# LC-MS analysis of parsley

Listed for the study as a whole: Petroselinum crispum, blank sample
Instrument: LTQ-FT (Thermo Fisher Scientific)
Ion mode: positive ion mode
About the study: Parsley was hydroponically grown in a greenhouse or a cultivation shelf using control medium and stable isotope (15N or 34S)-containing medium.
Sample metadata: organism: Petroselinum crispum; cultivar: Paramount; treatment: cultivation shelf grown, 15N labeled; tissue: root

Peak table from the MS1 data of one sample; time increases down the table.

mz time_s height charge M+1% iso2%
719.3254 3573 2.2e4 1 23 4
569.2321 3576 1.4e4 - - -
571.2612 3581 8.6e4 1 20 2
786.3001 3581 8.5e4 - - -
617.2668 3581 5.0e4 1 20 2
745.2739 3584 5.8e4 1 22 3
403.3113 3586 4.2e4 1 19 -
801.2774 3586 2.4e4 - - -
584.2437 3589 4.3e4 - - -
802.2946 3594 8.1e4 - - -
579.3722 3594 1.8e4 1 30 -
567.2708 3597 2.7e4 1 23 -
409.2487 3600 6.0e4 1 15 -
568.2484 3602 1.4e4 - - -
401.2356 3605 4.3e4 1 15 -
835.3188 3605 2.7e4 1 22 -
566.2329 3605 1.7e4 - - -
665.3030 3607 9.5e4 1 30 3
437.2437 3607 2.1e4 1 14 -
743.2626 3610 4.2e4 - - -
600.2748 3610 2.0e4 - - -
609.2407 3610 2.0e4 1 18 -
691.3043 3612 1.4e4 1 30 -
777.3042 3615 5.1e4 1 27 3
570.2638 3615 5.1e4 - - -
729.2839 3615 1.8e4 1 27 6
599.2563 3618 2.2e4 1 20 -
973.5030 3620 2.6e4 1 37 9
801.2770 3623 3.0e4 1 22 -
1035.3239 3626 7.4e4 1 38 10
509.1600 3626 1.8e4 1 8 -
805.3074 3631 1.9e4 - - -
786.3013 3631 1.4e4 - - -
775.2890 3634 6.8e4 1 26 3
790.3241 3634 4.4e4 - - -
441.2750 3639 7.4e4 1 19 1
601.2721 3639 6.3e4 1 22 -
324.2077 3639 1.8e4 - - -
628.2706 3639 1.5e4 - - -
809.3308 3642 2.5e4 1 23 4
691.3042 3642 2.3e4 1 22 -
579.2970 3642 1.3e4 1 25 -
599.2560 3645 4.1e4 1 17 4
802.2944 3647 6.6e4 - - -
585.2763 3647 5.0e4 1 19 2
567.2299 3647 2.4e4 1 20 -
835.3190 3647 2.2e4 1 30 -
513.2191 3650 1.8e4 1 19 -
603.2332 3650 1.5e4 1 20 7
324.2075 3656 1.9e4 - - -
581.2455 3656 1.6e4 1 22 -
584.2434 3664 2.9e4 - - -
685.2933 3664 1.8e4 1 24 5
381.0802 3664 1.5e4 - - -
454.2575 3674 5.6e4 1 19 4
745.2734 3674 4.6e4 1 20 5
455.2439 3677 3.0e4 1 23 -
601.2724 3682 4.1e4 1 17 -
743.2616 3682 1.7e4 1 17 -
730.3022 3682 1.5e4 - - -
640.2702 3685 6.1e4 - - -
699.3034 3685 1.9e4 1 32 6
324.2079 3685 1.8e4 - - -
661.2934 3687 1.8e4 - - -
787.2975 3690 5.0e4 1 26 4
597.2410 3690 1.8e4 1 20 -
801.2769 3690 1.8e4 - - -
673.2934 3693 3.5e4 1 18 -
469.2032 3693 3.2e4 1 18 3
281.2245 3695 6.9e4 1 13 -
628.2708 3698 2.6e4 - - -
803.2571 3703 1.3e4 1 38 -
571.2408 3705 6.4e4 - - -
407.2347 3708 1.4e4 - - -
551.2387 3710 2.9e4 - - -
569.0927 3710 2.7e4 - - -
565.2282 3710 2.1e4 - - -
573.3154 3710 2.0e4 - - -
423.2671 3711 6.5e4 - - -
613.8139 3711 2.2e4 - - -
552.4347 3711 1.8e4 - - -
526.1258 3711 1.5e4 - - -
114.0122 3713 9.3e4 - - -
284.3721 3713 6.3e4 2 48 -
565.2145 3713 5.4e4 - - -
573.3299 3713 5.3e4 - - -
565.1853 3713 5.1e4 1 37 -
573.3614 3713 5.0e4 1 31 -
565.2758 3713 4.4e4 - - -
577.5166 3713 3.8e4 - - -
113.8513 3713 3.4e4 - - -
561.2079 3713 3.1e4 - - -
577.5411 3713 2.9e4 - - -
105.2420 3713 2.8e4 - - -
964.8196 3713 2.5e4 - - -
105.3447 3713 2.4e4 - - -
962.2369 3713 2.2e4 - - -
569.3790 3713 2.2e4 - - -
568.2174 3713 2.0e4 - - -
569.3720 3713 1.9e4 - - -
